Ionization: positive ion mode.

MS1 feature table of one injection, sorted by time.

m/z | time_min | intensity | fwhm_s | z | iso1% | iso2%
113.016 | 11.76 | 1.8e1 | 13 | - | - | -
478.285 | 11.78 | 2.6e1 | 10 | - | - | -
520.330 | 11.78 | 2.0e1 | 5 | - | - | -
130.967 | 11.79 | 2.1e1 | 6 | - | - | -
113.963 | 11.80 | 3.7e1 | 9 | - | - | -
184.986 | 11.80 | 2.9e1 | 8 | - | - | -
545.386 | 11.80 | 1.8e1 | 4 | - | - | -
100.010 | 11.80 | 1.3e1 | 8 | - | - | -
504.257 | 11.80 | 1.2e1 | 4 | - | - | -
115.964 | 11.80 | 2.6e1 | 12 | - | - | -
140.995 | 11.80 | 2.2e1 | 5 | - | - | -
111.979 | 11.80 | 1.2e1 | 3 | - | - | -
143.956 | 11.81 | 2.3e1 | 6 | - | - | -
306.272 | 11.83 | 1.4e1 | 5 | - | - | -
113.962 | 11.84 | 3.9e1 | 5 | - | - | -
140.990 | 11.84 | 2.4e1 | 5 | - | - | -
454.287 | 11.85 | 6.3e1 | 4 | - | - | -
139.990 | 11.85 | 4.1e1 | 4 | - | - | -
792.572 | 11.85 | 1.7e1 | 5 | - | - | -
143.960 | 11.89 | 3.2e1 | 5 | - | - | -
507.260 | 11.90 | 4.6e1 | 5 | - | - | -
111.980 | 11.90 | 1.6e1 | 5 | - | - | -
748.519 | 11.90 | 1.5e1 | 4 | - | - | -
498.376 | 11.91 | 3.1e1 | 6 | - | - | -
128.956 | 11.91 | 2.1e1 | 4 | - | - | -
454.359 | 11.91 | 1.3e1 | 4 | - | - | -
111.520 | 11.91 | 3.8e1 | 32 | - | - | -
455.218 | 11.91 | 2.2e1 | 5 | - | - | -
158.004 | 11.91 | 1.8e1 | 3 | - | - | -
660.477 | 11.92 | 2.6e1 | 4 | - | - | -
110.019 | 11.93 | 3.0e1 | 7 | - | - | -
394.346 | 11.93 | 1.4e1 | 3 | - | - | -
490.258 | 11.94 | 3.0e1 | 4 | - | - | -
630.465 | 11.94 | 1.3e1 | 3 | - | - | -
507.267 | 11.95 | 5.6e1 | 5 | - | - | -
415.221 | 11.95 | 4.5e1 | 8 | - | - | -
616.454 | 11.95 | 4.0e1 | 6 | - | - | -
261.217 | 11.96 | 4.6e1 | 11 | - | - | -
471.248 | 11.96 | 3.7e1 | 4 | - | - | -
489.145 | 11.96 | 2.6e1 | 6 | - | - | -
113.013 | 11.96 | 2.2e1 | 11 | - | - | -
101.070 | 11.96 | 1.5e1 | 12 | - | - | -
469.133 | 11.97 | 1.9e1 | 4 | - | - | -
393.309 | 11.97 | 1.4e1 | 4 | - | - | -
262.217 | 11.97 | 1.2e1 | 8 | - | - | -
577.382 | 11.98 | 3.0e1 | 5 | - | - | -
621.411 | 11.99 | 1.8e1 | 4 | - | - | -
542.409 | 12.00 | 3.1e1 | 6 | - | - | -
545.378 | 12.01 | 2.7e1 | 4 | - | - | -
529.400 | 12.02 | 4.3e1 | 8 | - | - | -
115.963 | 12.02 | 2.7e1 | 19 | - | - | -
158.002 | 12.02 | 2.3e1 | 6 | - | - | -
130.963 | 12.02 | 1.5e1 | 6 | - | - | -
503.351 | 12.02 | 1.4e1 | 5 | - | - | -
703.396 | 12.02 | 1.4e1 | 4 | - | - | -
111.977 | 12.02 | 1.2e1 | 5 | - | - | -
533.354 | 12.02 | 4.6e1 | 5 | - | - | -
143.964 | 12.02 | 3.0e1 | 4 | - | - | -
490.329 | 12.02 | 2.8e1 | 5 | - | - | -
151.097 | 12.02 | 1.2e1 | 2 | - | - | -
498.395 | 12.03 | 6.8e1 | 8 | - | - | -
511.378 | 12.03 | 3.4e1 | 6 | - | - | -
556.435 | 12.03 | 3.2e1 | 4 | 1 | 31 | -
145.952 | 12.03 | 1.4e1 | 6 | - | - | -
356.154 | 12.03 | 1.3e1 | 4 | - | - | -
512.398 | 12.04 | 6.2e1 | 7 | - | - | -
158.961 | 12.04 | 5.5e1 | 4 | - | - | -
459.318 | 12.04 | 4.1e1 | 9 | - | - | -
184.986 | 12.04 | 2.9e1 | 12 | - | - | -
512.408 | 12.05 | 6.7e1 | 5 | - | - | -
411.339 | 12.05 | 3.6e1 | 3 | - | - | -
117.959 | 12.05 | 1.2e1 | 4 | - | - | -
142.983 | 12.05 | 1.1e1 | 6 | - | - | -
402.282 | 12.06 | 6.9e1 | 4 | - | - | -
467.348 | 12.06 | 5.7e1 | 4 | - | - | -
113.963 | 12.07 | 3.5e1 | 51 | - | - | -
490.341 | 12.07 | 3.1e1 | 4 | - | - | -
367.322 | 12.07 | 3.0e1 | 6 | - | - | -
522.264 | 12.07 | 1.4e1 | 5 | - | - | -
499.392 | 12.08 | 2.3e1 | 8 | - | - | -
679.405 | 12.08 | 1.6e1 | 6 | - | - | -
397.338 | 12.08 | 4.0e1 | 5 | - | - | -
130.007 | 12.08 | 1.6e1 | 7 | - | - | -
358.265 | 12.09 | 4.6e1 | 8 | - | - | -
482.406 | 12.09 | 1.5e1 | 5 | - | - | -
156.989 | 12.09 | 1.3e1 | 12 | - | - | -
415.297 | 12.10 | 5.8e1 | 7 | - | - | -
393.319 | 12.10 | 3.2e1 | 5 | - | - | -
394.338 | 12.10 | 2.5e1 | 8 | - | - | -
186.964 | 12.10 | 2.4e1 | 4 | - | - | -
223.986 | 12.10 | 1.2e1 | 6 | - | - | -
141.958 | 12.11 | 3.4e1 | 6 | - | - | -
352.304 | 12.12 | 5.5e1 | 2 | - | - | -
456.301 | 12.12 | 2.9e1 | 3 | - | - | -
371.271 | 12.13 | 4.7e1 | 7 | - | - | -
434.232 | 12.13 | 1.6e1 | 5 | - | - | -
154.993 | 12.13 | 1.3e1 | 5 | - | - | -
679.416 | 12.13 | 1.9e1 | 3 | - | - | -
100.011 | 12.13 | 1.2e1 | 3 | - | - | -
476.278 | 12.14 | 1.8e1 | 3 | - | - | -
620.435 | 12.14 | 1.3e1 | 6 | - | - | -
327.254 | 12.15 | 2.3e1 | 5 | - | - | -
142.990 | 12.15 | 1.4e1 | 2 | - | - | -
349.292 | 12.16 | 5.0e1 | 11 | - | - | -
113.015 | 12.16 | 2.4e1 | 8 | - | - | -
393.318 | 12.17 | 2.7e1 | 7 | - | - | -
297.137 | 12.18 | 2.3e1 | 6 | - | - | -
371.277 | 12.19 | 6.1e1 | 9 | - | - | -
262.143 | 12.19 | 5.1e1 | 4 | - | - | -
278.184 | 12.19 | 3.0e1 | 5 | - | - | -
595.253 | 12.19 | 2.3e1 | 4 | 1 | 52 | -
597.301 | 12.20 | 3.5e1 | 9 | - | - | -
140.997 | 12.20 | 1.8e1 | 4 | - | - | -
158.958 | 12.21 | 4.7e1 | 4 | - | - | -
518.312 | 12.21 | 3.6e1 | 7 | - | - | -
275.623 | 12.21 | 1.8e1 | 3 | - | - | -
394.350 | 12.22 | 3.6e1 | 6 | - | - | -
525.297 | 12.22 | 1.2e1 | 6 | - | - | -
440.346 | 12.22 | 1.2e1 | 5 | - | - | -
480.300 | 12.23 | 5.0e1 | 7 | - | - | -
113.012 | 12.24 | 2.0e1 | 4 | - | - | -
458.338 | 12.24 | 1.5e1 | 3 | - | - | -
459.335 | 12.25 | 2.2e1 | 2 | - | - | -
130.967 | 12.25 | 1.9e1 | 8 | - | - | -
100.009 | 12.25 | 1.3e1 | 4 | - | - | -
241.887 | 12.25 | 1.2e1 | 5 | - | - | -
223.984 | 12.26 | 1.7e1 | 5 | - | - | -
101.069 | 12.26 | 1.5e1 | 8 | - | - | -
277.215 | 12.27 | 3.7e1 | 6 | - | - | -
337.279 | 12.27 | 2.2e1 | 5 | - | - | -
130.007 | 12.27 | 1.4e1 | 7 | - | - | -
433.231 | 12.28 | 5.0e1 | 5 | - | - | -
113.966 | 12.28 | 4.4e1 | 3 | - | - | -
428.337 | 12.29 | 2.4e1 | 4 | - | - | -
327.248 | 12.29 | 1.7e1 | 3 | - | - | -
139.988 | 12.30 | 5.0e1 | 26 | - | - | -
158.962 | 12.30 | 4.1e1 | 14 | - | - | -
415.224 | 12.30 | 5.6e1 | 5 | - | - | -
128.948 | 12.33 | 1.8e1 | 5 | - | - | -
154.986 | 12.34 | 1.7e1 | 5 | - | - | -
184.986 | 12.35 | 4.3e1 | 9 | - | - | -
113.013 | 12.35 | 2.1e1 | 6 | - | - | -
137.962 | 12.36 | 1.2e1 | 6 | - | - | -
489.150 | 12.37 | 1.4e1 | 4 | - | - | -
141.960 | 12.38 | 4.5e1 | 6 | - | - | -
369.162 | 12.38 | 1.2e1 | 3 | - | - | -
112.516 | 12.39 | 2.6e1 | 21 | - | - | -
336.307 | 12.39 | 1.7e1 | 4 | - | - | -
145.951 | 12.40 | 1.8e1 | 12 | - | - | -
157.998 | 12.40 | 1.6e1 | 6 | - | - | -
605.403 | 12.41 | 1.5e1 | 4 | - | - | -
143.960 | 12.41 | 3.7e1 | 16 | - | - | -
140.990 | 12.41 | 2.0e1 | 7 | - | - | -
380.334 | 12.43 | 1.8e1 | 4 | - | - | -
142.987 | 12.43 | 1.5e1 | 6 | - | - | -
165.986 | 12.44 | 1.6e1 | 7 | - | - | -
117.958 | 12.44 | 1.5e1 | 9 | - | - | -
115.965 | 12.45 | 3.3e1 | 13 | - | - | -
243.884 | 12.45 | 1.7e1 | 10 | - | - | -
130.965 | 12.46 | 2.0e1 | 12 | - | - | -
182.965 | 12.47 | 2.0e1 | 5 | - | - | -
512.406 | 12.49 | 3.3e1 | 3 | 1 | 39 | -
110.019 | 12.50 | 2.1e1 | 4 | - | - | -
141.959 | 12.51 | 4.0e1 | 3 | - | - | -
557.442 | 12.51 | 1.2e1 | 4 | - | - | -
481.303 | 12.52 | 2.7e1 | 7 | - | - | -
145.952 | 12.52 | 1.9e1 | 7 | - | - | -
101.066 | 12.53 | 1.5e1 | 6 | - | - | -
556.430 | 12.55 | 3.6e1 | 11 | - | - | -
424.358 | 12.55 | 1.2e1 | 5 | - | - | -
115.963 | 12.56 | 2.3e1 | 4 | - | - | -
145.956 | 12.57 | 1.6e1 | 4 | - | - | -
157.999 | 12.57 | 1.4e1 | 6 | - | - | -
335.268 | 12.58 | 2.2e1 | 5 | - | - | -
513.395 | 12.58 | 1.4e1 | 4 | - | - | -
141.954 | 12.59 | 3.7e1 | 7 | - | - | -
156.988 | 12.59 | 1.2e1 | 4 | - | - | -
140.996 | 12.60 | 2.5e1 | 5 | - | - | -
143.962 | 12.61 | 4.4e1 | 6 | - | - | -
111.978 | 12.61 | 1.3e1 | 6 | - | - | -
452.373 | 12.61 | 1.3e1 | 3 | - | - | -
149.021 | 12.62 | 4.4e1 | 6 | - | - | -
279.162 | 12.62 | 1.2e1 | 4 | - | - | -
482.396 | 12.63 | 1.6e1 | 4 | - | - | -
125.967 | 12.63 | 1.2e1 | 4 | - | - | -
524.293 | 12.64 | 1.7e1 | 3 | - | - | -
407.324 | 12.64 | 1.6e1 | 4 | - | - | -
140.950 | 12.64 | 1.2e1 | 4 | - | - | -
115.966 | 12.65 | 3.1e1 | 11 | - | - | -
223.986 | 12.66 | 1.5e1 | 8 | - | - | -
241.884 | 12.67 | 1.9e1 | 10 | - | - | -
182.967 | 12.68 | 2.7e1 | 6 | - | - | -
112.515 | 12.68 | 2.7e1 | 8 | - | - | -
113.014 | 12.68 | 2.5e1 | 35 | - | - | -
469.391 | 12.68 | 1.7e1 | 7 | - | - | -
394.337 | 12.68 | 1.3e1 | 6 | - | - | -
165.983 | 12.70 | 1.3e1 | 5 | - | - | -
468.377 | 12.71 | 4.1e1 | 4 | - | - | -
184.986 | 12.72 | 4.6e1 | 3 | - | - | -
546.306 | 12.72 | 3.7e1 | 6 | - | - | -
